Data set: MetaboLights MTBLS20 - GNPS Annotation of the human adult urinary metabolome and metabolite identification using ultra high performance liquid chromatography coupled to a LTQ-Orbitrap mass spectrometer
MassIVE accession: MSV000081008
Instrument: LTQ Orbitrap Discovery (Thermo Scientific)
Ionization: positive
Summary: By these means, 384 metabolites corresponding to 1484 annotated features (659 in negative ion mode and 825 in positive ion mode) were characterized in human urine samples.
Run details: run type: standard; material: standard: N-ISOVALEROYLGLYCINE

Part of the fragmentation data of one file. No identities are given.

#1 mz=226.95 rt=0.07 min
m/z|I(rel) %
158.96|100
90.98|62
189.12|52
201.38|35
80.53|24
80.53|22
201.30|11
189.19|9
193.71|9
169.87|8

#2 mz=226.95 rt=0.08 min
m/z|I(rel) %
189.12|100
189.14|67
80.53|49
169.87|44
158.96|42
90.98|27
80.53|25
201.38|18
201.36|16
189.18|16

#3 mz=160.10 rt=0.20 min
m/z|I(rel) %
76.04|100
142.09|29
160.10|22
114.09|18
80.53|10
86.10|4
86.12|4
86.10|3
136.75|3
86.07|3

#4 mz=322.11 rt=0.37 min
m/z|I(rel) %
322.10|100
189.12|88
169.87|29
201.38|29
316.89|22
316.86|21
86.10|17
86.07|16
201.46|15
304.05|15

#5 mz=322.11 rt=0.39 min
m/z|I(rel) %
189.12|100
322.12|64
169.87|45
80.53|38
193.72|37
201.38|34
304.01|33
215.59|31
176.48|29
165.47|25

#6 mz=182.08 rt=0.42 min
m/z|I(rel) %
80.53|100
80.53|70
169.87|42
86.07|34
51.55|26
136.75|24
86.05|23
86.10|22
165.47|19
146.12|15

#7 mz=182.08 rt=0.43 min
m/z|I(rel) %
169.87|100
80.53|67
176.48|41
86.10|39
80.53|31
165.47|28
136.75|26
86.12|23
80.52|23
80.52|22

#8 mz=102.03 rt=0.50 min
m/z|I(rel) %
61.01|100
81.52|39
80.53|31
70.01|12
80.52|8
86.07|8
86.09|7
80.98|6
86.05|5
86.10|5

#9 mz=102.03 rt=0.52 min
m/z|I(rel) %
61.01|100
80.53|50
81.52|41
70.01|15
86.10|9
80.52|9
86.12|8
73.54|7
86.07|7
86.11|6

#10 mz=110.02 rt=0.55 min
m/z|I(rel) %
89.51|100
83.00|38
80.53|19
98.51|13
89.47|13
68.99|11
78.00|8
86.10|7
86.12|6
86.07|5

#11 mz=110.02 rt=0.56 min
m/z|I(rel) %
89.51|100
83.00|36
80.53|22
98.51|13
68.99|13
89.46|8
78.00|8
86.10|6
86.07|5
56.12|3

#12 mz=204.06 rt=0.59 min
m/z|I(rel) %
189.12|100
80.53|74
193.72|43
204.06|34
201.38|32
86.12|30
86.10|24
169.88|21
193.79|21
86.07|17

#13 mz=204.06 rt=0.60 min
m/z|I(rel) %
189.13|100
189.11|87
80.53|55
201.38|28
193.71|24
189.07|22
165.47|19
169.88|18
86.07|15
201.30|14

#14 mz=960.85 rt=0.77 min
m/z|I(rel) %
322.11|100
960.88|54
337.69|30
397.12|26
316.83|23
459.62|20
304.01|19
540.51|15
643.25|14
661.87|14

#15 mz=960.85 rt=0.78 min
m/z|I(rel) %
322.12|100
459.64|51
661.88|41
337.70|20
960.79|18
316.85|17
960.94|16
322.18|14
316.80|13
739.70|13

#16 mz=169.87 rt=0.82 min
m/z|I(rel) %
80.53|100
86.09|33
86.07|32
86.12|26
165.47|20
80.52|16
163.81|13
131.14|13
169.87|13
136.75|12

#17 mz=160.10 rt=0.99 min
m/z|I(rel) %
76.04|100
142.09|53
114.09|43
80.53|31
80.52|14
136.75|11
72.08|8
160.10|8
106.76|6
138.33|6

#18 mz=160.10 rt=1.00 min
m/z|I(rel) %
76.04|100
142.09|48
114.09|35
80.53|18
80.53|13
86.10|12
86.07|11
135.12|8
61.34|7
118.09|7

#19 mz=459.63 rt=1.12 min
m/z|I(rel) %
322.11|100
189.13|51
459.62|27
193.72|19
201.38|16
304.02|15
316.91|14
337.69|13
193.79|11
169.88|10

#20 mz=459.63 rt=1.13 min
m/z|I(rel) %
322.11|100
189.12|88
169.88|50
459.64|47
201.38|38
397.12|34
337.69|28
165.47|21
316.87|17
189.18|17

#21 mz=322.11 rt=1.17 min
m/z|I(rel) %
322.12|100
189.12|53
201.38|45
169.88|43
193.72|16
316.84|16
316.88|14
201.46|14
201.29|13
304.02|12

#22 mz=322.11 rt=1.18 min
m/z|I(rel) %
189.12|100
322.12|89
201.38|54
80.53|35
316.86|32
165.47|19
80.52|17
193.71|17
189.06|16
169.88|16

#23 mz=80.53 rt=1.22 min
m/z|I(rel) %
80.53|100
80.53|21
80.52|15
67.41|11
56.12|10
70.65|9
72.80|8
58.07|8
68.03|7
58.65|7

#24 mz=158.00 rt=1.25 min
m/z|I(rel) %
80.53|100
116.98|53
158.00|50
80.52|28
86.10|27
86.12|21
86.07|20
135.12|15
146.11|15
154.57|14

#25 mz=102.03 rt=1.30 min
m/z|I(rel) %
61.01|100
81.52|41
80.53|30
80.53|23
86.10|17
70.01|15
86.07|12
86.12|11
56.12|8
92.54|5

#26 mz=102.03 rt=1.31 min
m/z|I(rel) %
61.01|100
80.53|46
81.52|42
70.01|14
86.12|10
86.10|9
80.54|8
70.03|6
89.49|6
86.14|6

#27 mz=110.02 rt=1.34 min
m/z|I(rel) %
89.51|100
83.00|39
68.99|13
98.51|13
80.53|11
78.00|7
80.53|4
51.55|3
86.07|3
86.10|2

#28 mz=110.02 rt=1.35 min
m/z|I(rel) %
89.51|100
83.00|38
98.51|14
68.99|12
78.00|9
80.53|8
80.54|3
80.52|2
86.10|2

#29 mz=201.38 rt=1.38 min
m/z|I(rel) %
189.12|100
201.38|65
169.88|41
193.72|32
201.10|29
80.53|23
80.53|22
86.09|19
86.12|18
176.48|17

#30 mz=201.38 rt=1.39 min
m/z|I(rel) %
189.13|100
80.53|46
193.71|38
86.09|26
201.38|25
86.12|23
169.88|16
96.95|9
189.23|8
184.93|8

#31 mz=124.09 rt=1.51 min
m/z|I(rel) %
80.53|100
124.09|81
86.12|21
86.10|21
86.07|11
115.17|10
115.12|10
72.81|9
115.13|9
97.81|9

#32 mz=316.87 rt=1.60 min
m/z|I(rel) %
189.12|100
201.38|63
169.88|58
316.89|55
201.46|22
86.10|21
86.07|20
201.36|19
189.06|17
189.19|16

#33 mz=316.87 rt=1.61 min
m/z|I(rel) %
189.12|100
201.38|65
193.71|42
304.01|28
316.87|24
169.88|24
86.09|23
201.46|22
189.06|22
189.17|20

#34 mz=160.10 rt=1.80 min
m/z|I(rel) %
114.09|100
142.09|89
80.53|88
76.04|36
72.08|24
115.13|22
86.12|17
67.32|16
135.12|15
154.58|14

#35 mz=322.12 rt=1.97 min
m/z|I(rel) %
322.12|100
189.12|100
80.53|63
201.38|58
316.83|36
316.80|29
86.10|25
169.88|25
304.04|22
193.72|21
